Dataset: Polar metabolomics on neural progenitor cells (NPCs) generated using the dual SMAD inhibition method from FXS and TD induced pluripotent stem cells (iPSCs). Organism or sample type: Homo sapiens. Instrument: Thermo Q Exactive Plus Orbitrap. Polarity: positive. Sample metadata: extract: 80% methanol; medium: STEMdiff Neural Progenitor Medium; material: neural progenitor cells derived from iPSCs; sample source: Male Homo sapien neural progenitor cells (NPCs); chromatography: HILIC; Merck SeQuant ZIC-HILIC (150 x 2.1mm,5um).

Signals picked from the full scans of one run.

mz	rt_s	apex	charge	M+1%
704.493	113	1.2e5	-	-
761.516	113	1.2e5	-	-
659.798	113	1.2e5	-	-
733.508	113	1.0e5	-	-
674.474	113	1.0e5	-	-
805.077	113	9.8e4	-	-
747.849	113	8.9e4	-	-
740.522	115	2.9e5	-	-
81.505	115	2.8e5	-	-
892.627	115	2.6e5	2	93
87.511	115	2.3e5	-	-
826.588	115	2.1e5	2	62
936.654	115	2.0e5	2	111
848.600	115	1.8e5	2	82
675.142	115	1.3e5	-	-
762.859	115	1.2e5	-	-
838.630	116	4.3e5	1	65
726.542	116	2.6e5	1	46
674.807	116	2.5e5	-	-
466.175	116	2.4e5	-	-
834.600	116	2.3e5	1	64
718.834	116	2.1e5	-	-
980.678	116	1.6e5	2	130
832.584	116	1.6e5	-	-
690.508	116	1.1e5	-	-
714.506	116	1.0e5	-	-
836.616	118	5.2e5	1	50
277.180	118	4.4e5	-	-
340.248	118	4.3e5	-	-
704.159	118	2.9e5	-	-
87.176	118	2.8e5	-	-
806.570	118	2.7e5	-	-
760.512	118	2.4e5	-	-
702.508	118	1.8e5	-	-
411.362	118	1.3e5	-	-
87.287	118	1.2e5	-	-
742.574	118	1.1e5	-	-
90.066	118	8.8e4	-	-
81.506	119	5.0e5	-	-
84.397	119	4.5e5	-	-
